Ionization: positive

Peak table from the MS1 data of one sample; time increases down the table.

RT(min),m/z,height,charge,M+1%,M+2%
6.30,752.942,3.2e3,-,-,-
6.30,682.245,2.4e3,-,-,-
6.31,177.957,9.9e3,-,-,-
6.31,602.273,9.2e3,-,-,-
6.31,788.984,7.2e3,1,60,-
6.31,503.348,6.9e3,-,-,-
6.31,342.336,5.8e3,1,20,-
6.31,521.638,3.4e3,3,85,-
6.31,148.532,3.3e3,-,-,-
6.31,311.620,3.0e3,-,-,-
6.31,784.961,3.0e3,2,49,-
6.31,993.123,2.9e3,-,-,-
6.31,771.963,2.8e3,2,88,-
6.31,319.121,2.8e3,-,-,-
6.31,926.518,2.6e3,-,-,-
6.31,971.596,2.6e3,1,60,-
6.31,524.299,1.7e4,2,40,-
6.31,267.943,1.6e4,-,-,-
6.31,754.989,1.5e4,2,94,-
6.31,515.545,1.5e4,-,-,-
6.31,557.797,1.4e4,2,43,-
6.31,269.643,1.2e4,2,29,-
6.31,259.658,1.2e4,2,43,-
6.31,534.789,1.0e4,-,-,-
6.31,997.677,8.8e3,1,46,13
6.31,525.299,8.3e3,2,43,-
6.31,258.643,8.1e3,-,-,-
6.31,374.188,7.4e3,2,42,-
6.31,595.258,7.2e3,1,33,-
6.31,522.797,6.9e3,1,22,102
6.31,603.410,6.8e3,-,-,-
6.31,517.312,6.3e3,2,40,-
6.31,482.736,5.9e3,2,48,-
6.31,543.274,5.7e3,2,56,-
6.31,351.200,5.7e3,3,77,-
6.31,796.973,4.9e3,-,-,-
6.31,685.390,4.2e3,-,-,-
6.31,485.776,3.9e3,-,-,-
6.31,140.543,3.6e3,-,-,-
6.31,159.947,3.3e3,-,-,-
6.31,268.318,3.3e3,-,-,-
6.31,773.965,3.2e3,2,82,-
6.31,783.961,3.1e3,2,85,-
6.31,298.145,3.0e3,-,-,-
6.31,296.056,3.0e3,-,-,-
6.31,539.282,2.9e3,-,-,-
6.31,136.931,2.6e3,-,-,-
6.31,772.961,2.4e3,-,-,-
6.32,289.177,1.4e4,2,42,-
6.32,797.476,1.4e4,2,86,-
6.32,805.466,1.2e4,2,74,-
6.32,500.853,1.0e4,-,-,-
6.32,565.784,9.8e3,1,17,-
6.32,557.289,8.4e3,-,-,-
6.32,297.147,6.5e3,2,32,-
6.32,566.304,5.0e3,-,-,-
6.32,641.365,4.9e3,1,32,-
6.32,570.265,4.0e3,-,-,-
6.32,564.772,3.9e3,-,-,-
6.32,620.690,3.9e3,-,-,-
6.32,326.112,3.6e3,2,45,-
6.32,291.617,3.6e3,-,-,-
6.32,552.264,2.6e3,-,-,-
6.32,314.030,2.5e3,-,-,-
6.32,301.635,1.8e4,2,43,-
6.32,789.485,7.6e3,2,57,-
6.32,297.151,6.3e3,-,-,-
6.32,307.264,2.7e3,-,-,-
6.32,584.285,2.5e3,-,-,-
6.33,502.347,1.8e4,-,-,-
6.33,460.254,1.4e4,1,15,-
6.33,318.119,7.8e3,-,-,-
6.33,277.665,6.8e3,-,-,-
6.33,665.258,5.1e3,1,38,-
6.33,664.244,4.7e3,-,-,-
6.33,681.236,3.3e3,-,-,-
6.33,296.624,3.2e3,-,-,-
6.33,290.177,3.1e3,-,-,-
6.33,319.607,3.0e3,-,-,-
6.33,535.792,2.9e3,-,-,-
6.33,586.306,8.0e3,-,-,-
6.33,619.263,4.8e3,-,-,-
6.33,475.216,4.7e3,-,-,-
6.33,648.272,3.1e3,-,-,-
6.33,304.609,3.1e3,-,-,-
6.33,529.316,2.4e3,2,56,-
6.34,775.987,4.3e3,2,81,-
6.34,327.124,2.8e3,-,-,-
6.34,528.318,1.7e4,2,44,-
6.34,559.383,1.1e4,-,-,-
6.34,576.655,7.8e3,-,-,-
6.34,618.246,5.1e3,-,-,-
6.34,272.666,3.4e3,-,-,-
6.35,299.170,3.2e3,-,-,-
6.35,521.789,3.0e3,-,-,-
6.35,522.589,2.8e3,-,-,-
6.35,606.308,8.0e3,-,-,-
6.35,604.436,3.7e3,-,-,-
6.35,424.343,3.1e3,-,-,-
6.35,258.130,2.8e3,-,-,-
6.36,399.249,1.2e4,-,-,-
6.36,532.622,8.9e3,-,-,-
6.36,553.314,6.8e3,-,-,-
6.36,560.412,6.0e3,1,31,-
6.36,546.358,5.9e3,1,21,-
6.36,322.632,3.9e3,2,33,-
6.36,473.266,1.3e4,1,23,-
6.36,337.273,1.2e4,1,22,-
6.36,491.274,2.4e3,-,-,-
6.37,365.136,7.0e3,1,25,-
6.37,531.265,6.5e3,1,25,-
6.37,488.583,5.8e3,-,-,-
6.37,437.196,3.7e3,-,-,-
6.37,233.190,2.6e3,-,-,-
6.37,517.394,2.4e3,-,-,-
6.37,271.154,8.0e3,-,-,-
6.37,547.235,7.8e3,1,23,-
6.37,422.324,7.6e3,1,22,-
6.37,509.286,7.3e3,-,-,-
6.37,315.181,4.2e3,-,-,-
6.37,429.340,2.9e3,-,-,-
6.37,121.064,2.5e3,-,-,-
6.37,491.281,2.4e3,-,-,-
6.38,472.361,1.3e4,1,32,-
6.38,428.329,1.1e4,-,-,-
6.38,435.308,6.0e3,2,49,-
6.38,465.262,5.6e3,1,23,-
6.38,356.279,5.2e3,1,23,-
6.38,227.127,3.2e3,-,-,-
6.38,332.331,1.9e4,1,27,-
6.38,405.470,4.8e3,-,-,-
6.39,317.209,1.5e4,1,18,-
6.39,384.308,5.9e3,-,-,-
6.39,225.911,4.1e3,-,-,-
6.39,282.907,3.7e3,-,-,-
6.39,143.997,1.7e4,-,-,-
6.39,272.933,6.5e3,-,-,-
6.39,408.292,6.2e3,1,29,-
6.39,377.209,3.4e3,1,26,-
6.39,256.954,2.8e3,-,-,-
6.39,257.979,2.4e3,-,-,-
6.40,255.945,1.1e4,-,-,-
6.40,303.231,4.5e3,-,-,-
6.40,165.987,3.8e3,-,-,-
6.40,142.978,1.9e4,-,-,-
6.40,232.927,5.7e3,-,-,-
6.40,231.907,3.9e3,-,-,-
6.40,430.276,3.1e3,-,-,-
6.41,239.966,7.7e3,1,20,-
6.41,160.987,3.6e3,-,-,-
6.41,229.139,2.8e3,-,-,-
6.41,337.104,2.6e3,-,-,-
6.42,184.003,7.5e3,-,-,-
6.42,666.462,2.4e3,-,-,-
6.43,316.230,5.8e3,-,-,-
6.43,301.076,3.1e3,-,-,-
6.44,536.228,5.4e3,-,-,-
6.44,301.609,5.3e3,-,-,-
6.44,586.237,3.8e3,-,-,-
6.44,498.230,7.2e3,-,-,-
6.44,459.245,6.4e3,-,-,-
6.44,268.636,4.0e3,-,-,-
6.44,587.160,2.9e3,-,-,-
6.44,564.261,2.6e3,1,59,-
6.44,538.221,2.5e3,-,-,-
6.45,284.330,1.5e4,1,21,-
6.45,279.096,8.6e3,-,-,-
6.45,470.383,7.4e3,-,-,-
6.45,308.294,4.4e3,1,25,-
6.45,278.607,4.1e3,-,-,-
6.45,539.780,3.2e3,-,-,-
6.46,331.621,5.6e3,-,-,-
6.46,512.315,3.9e3,2,78,-
6.46,314.643,1.1e4,2,41,-
6.46,282.652,4.9e3,-,-,-
6.46,645.278,4.6e3,-,-,-
6.46,271.650,3.9e3,-,-,-
6.46,691.273,2.7e3,1,40,-
6.46,602.293,2.4e3,-,-,-
6.47,528.363,1.7e4,1,20,-
6.47,524.007,1.6e4,-,-,-
6.47,478.277,1.1e4,2,47,-
6.47,544.757,7.9e3,-,-,-
6.47,552.318,7.4e3,2,69,-
6.47,644.261,5.8e3,-,-,-
6.47,331.128,5.6e3,-,-,-
6.47,628.289,5.1e3,-,-,-
6.47,802.001,4.6e3,2,98,-
6.47,955.542,4.4e3,1,42,-
6.47,290.639,4.2e3,2,33,-
6.47,583.815,4.1e3,2,50,-
6.47,240.099,3.7e3,-,-,-
6.47,550.316,3.5e3,2,47,-
6.47,621.271,2.4e3,-,-,-
6.47,289.658,1.5e4,2,30,-
6.47,590.328,1.0e4,1,35,23
6.47,491.310,7.9e3,2,62,-
6.47,184.073,6.7e3,-,-,-
6.47,533.843,6.5e3,2,44,-
6.47,417.236,5.8e3,1,23,-
6.47,518.776,5.4e3,-,-,-
6.47,510.287,5.2e3,2,58,-
6.47,612.319,5.1e3,1,42,-
6.47,239.639,4.0e3,-,-,-
6.47,508.284,3.8e3,-,-,-
6.47,373.872,3.8e3,3,53,-
6.47,770.962,3.4e3,2,94,-
6.47,364.262,3.3e3,-,-,-
6.47,230.638,3.2e3,-,-,-
6.47,578.277,3.1e3,-,-,-
6.47,805.001,2.9e3,2,85,-
6.47,451.214,2.8e3,-,-,-
6.47,477.779,2.7e3,-,-,-
6.47,309.630,2.6e3,-,-,-
6.48,266.284,1.6e4,1,20,-
6.48,457.271,1.1e4,2,47,-
6.48,997.588,1.0e4,1,47,13
6.48,474.228,6.4e3,-,-,-
6.48,417.240,6.1e3,-,-,-
6.48,420.287,5.9e3,-,-,-
6.48,257.601,5.4e3,-,-,-
6.48,630.317,5.2e3,1,25,-
6.48,247.630,4.0e3,-,-,-
6.48,913.527,3.9e3,1,41,-
6.48,438.790,3.3e3,-,-,-
6.48,507.284,3.1e3,-,-,-
6.48,230.641,2.9e3,-,-,-
6.48,717.945,2.6e3,2,72,-
6.48,273.166,1.1e4,2,56,-
6.48,456.218,1.0e4,-,-,-
6.48,260.658,6.1e3,-,-,-
6.48,389.264,2.4e3,-,-,-
6.49,506.273,5.9e3,-,-,-
6.49,539.239,5.2e3,-,-,-
6.49,479.207,2.5e3,-,-,-
6.49,259.648,1.7e4,2,30,-
6.49,448.340,9.2e3,-,-,-
6.49,621.282,2.5e3,-,-,-
6.50,258.130,3.0e3,-,-,-
6.50,564.299,4.6e3,1,25,-
6.50,530.323,3.0e3,-,-,-
6.51,332.334,1.2e4,-,-,-
6.51,338.347,8.9e3,-,-,-
6.51,101.949,8.1e3,-,-,-
6.51,151.035,6.2e3,-,-,-
6.51,100.112,3.9e3,-,-,-
6.51,77.039,3.3e3,-,-,-
6.52,548.371,6.6e3,1,26,-
6.52,400.304,5.1e3,1,22,-
6.52,167.547,2.5e3,-,-,-
6.52,594.352,5.7e3,-,-,-
6.52,468.307,3.4e3,-,-,-
6.53,305.663,5.1e3,-,-,-
6.53,363.319,4.3e3,-,-,-
6.53,300.991,7.2e3,1,17,-
6.53,637.265,3.4e3,-,-,-
6.54,406.269,8.3e3,-,-,-
6.54,621.293,2.8e3,-,-,-
6.55,399.177,6.2e3,-,-,-
6.55,167.012,1.2e4,-,-,-
6.55,301.140,6.9e3,1,18,-
6.55,538.343,3.2e3,-,-,-
6.55,371.099,3.0e3,1,35,-
6.55,259.153,2.5e3,-,-,-
6.56,355.069,2.7e3,-,-,-
6.56,371.265,2.6e3,-,-,-
6.57,461.196,3.2e3,-,-,-
6.57,257.975,2.5e3,-,-,-
6.57,272.933,5.7e3,-,-,-
6.58,239.966,7.3e3,-,-,-
6.60,218.151,2.6e3,-,-,-
6.61,184.002,7.8e3,-,-,-
6.61,282.907,3.5e3,-,-,-
6.61,129.979,2.8e3,-,-,-
6.61,326.378,2.5e3,-,-,-
6.61,73.531,3.2e3,-,-,-
6.61,669.425,2.6e3,-,-,-
6.61,167.549,2.4e3,-,-,-
6.62,506.329,1.1e4,-,-,-
6.62,824.532,2.8e3,1,42,-
6.62,270.609,2.5e3,-,-,-
6.62,251.636,1.1e4,-,-,-
6.62,459.217,1.0e4,1,22,-
6.62,482.235,3.1e3,-,-,-
6.62,292.300,2.7e3,-,-,-
6.63,486.295,1.4e4,1,22,-
6.63,502.263,1.0e4,1,23,-
6.63,464.532,3.8e3,-,-,-
6.63,508.375,1.0e4,1,24,-
6.64,570.353,1.1e4,1,30,-
6.64,165.987,4.7e3,-,-,-
6.64,440.409,1.1e4,1,29,-
6.64,780.507,5.3e3,1,37,-
6.64,632.322,5.1e3,1,40,-
6.64,335.640,3.0e3,2,45,-
6.64,285.674,2.6e3,-,-,-
6.65,110.008,9.3e3,-,-,-
6.65,273.914,3.6e3,-,-,-
6.65,253.633,3.2e3,2,36,-
6.65,490.292,3.3e3,-,-,-
6.65,253.629,3.0e3,-,-,-
6.65,703.574,2.9e3,-,-,-
6.65,165.046,2.6e3,-,-,-
6.66,736.482,6.8e3,1,35,-
6.66,341.265,3.4e3,-,-,-
6.66,413.265,2.5e3,-,-,-
6.66,257.975,2.4e3,-,-,-
6.67,125.083,4.2e3,-,-,-
6.67,297.239,3.8e3,1,19,-
6.67,274.653,1.9e4,2,29,-
6.68,274.656,1.7e4,2,31,-
6.68,309.276,6.5e3,-,-,-
6.68,316.630,3.1e3,-,-,-
6.68,594.308,6.0e3,1,33,-
6.68,283.657,3.0e3,-,-,-
6.69,665.459,4.8e3,-,-,-
6.69,692.457,6.7e3,1,33,9
6.69,506.326,6.0e3,1,25,-
6.70,311.277,5.5e3,1,22,-
6.70,389.220,4.9e3,1,20,-
6.70,394.351,6.1e3,1,23,-
6.70,327.578,5.4e3,-,-,-
6.70,345.192,4.6e3,-,-,-
6.70,267.250,4.4e3,-,-,-
6.70,366.321,3.7e3,1,28,-
6.71,343.225,1.2e4,1,21,-
6.71,151.096,1.1e4,-,-,-
6.72,172.111,2.7e3,-,-,-
6.72,239.969,6.4e3,-,-,-
6.72,256.954,2.7e3,-,-,-
6.73,228.233,1.5e4,-,-,-
6.73,648.430,5.3e3,1,38,-
6.73,478.388,4.6e3,1,31,-
6.73,678.476,3.5e3,1,46,-
6.74,609.340,2.6e3,1,41,-
6.74,239.966,6.8e3,-,-,-
6.74,542.442,3.9e3,1,31,-
6.74,453.317,3.9e3,-,-,-
6.75,445.337,2.9e3,-,-,-
6.75,383.203,2.9e3,-,-,-
6.75,634.449,4.9e3,1,33,-
6.76,225.911,6.0e3,-,-,-
6.76,426.357,6.7e3,-,-,-
6.76,337.272,6.4e3,-,-,-
6.76,590.426,5.6e3,-,-,-
6.77,229.142,3.3e3,-,-,-
6.77,604.406,4.8e3,-,-,-
6.77,185.115,4.3e3,-,-,-
6.78,273.914,3.4e3,-,-,-
6.78,266.935,2.5e3,-,-,-
6.79,372.282,2.8e3,-,-,-
6.79,262.120,2.5e3,-,-,-
6.80,490.329,1.1e4,1,23,-
6.80,394.270,7.8e3,1,25,-
6.80,677.339,6.9e3,1,39,22
6.80,546.398,5.6e3,1,31,-
6.80,523.231,4.7e3,1,24,-
6.80,507.267,4.5e3,1,31,-
6.80,523.239,4.3e3,-,-,-
6.80,560.380,4.0e3,1,33,-
6.81,536.370,1.2e4,-,-,-
6.81,313.273,6.6e3,1,19,-
6.81,217.101,4.9e3,-,-,-
6.82,463.304,3.2e3,-,-,-
6.83,502.373,3.9e3,1,30,-
6.83,134.117,6.9e3,-,-,-
6.83,375.249,5.3e3,1,23,-
6.83,458.342,2.4e3,-,-,-
6.84,419.274,4.7e3,1,26,-
6.84,229.139,3.4e3,-,-,-
6.84,256.954,2.4e3,-,-,-
6.84,473.262,2.8e3,-,-,-
6.84,458.349,2.6e3,-,-,-
6.84,455.254,2.4e3,1,27,-
6.85,255.945,7.6e3,-,-,-
6.85,516.356,3.6e3,1,30,-
6.85,472.399,3.5e3,-,-,-
6.85,474.294,4.6e3,1,31,-
6.86,574.388,8.2e3,1,31,-
6.86,360.361,7.5e3,1,25,-
6.86,346.269,4.8e3,1,22,-
6.86,245.635,3.4e3,-,-,-
6.86,383.277,2.8e3,-,-,-
6.86,445.335,2.7e3,-,-,-
6.87,229.139,3.3e3,-,-,-
6.87,505.223,3.3e3,-,-,-
6.88,450.354,1.8e4,1,25,-
6.88,504.304,8.3e3,-,-,-
6.88,260.638,5.5e3,-,-,-
6.88,520.273,4.1e3,-,-,-
6.88,330.244,2.5e3,-,-,-
6.89,369.122,2.5e3,-,-,-
6.90,337.272,1.1e4,-,-,-
6.90,244.110,8.9e3,2,24,-
6.90,323.638,2.6e3,2,29,-
6.90,608.324,5.3e3,1,36,-
6.90,301.076,3.5e3,-,-,-
6.90,263.237,3.4e3,-,-,-
6.90,555.195,2.5e3,-,-,-
6.90,490.331,2.5e3,-,-,-
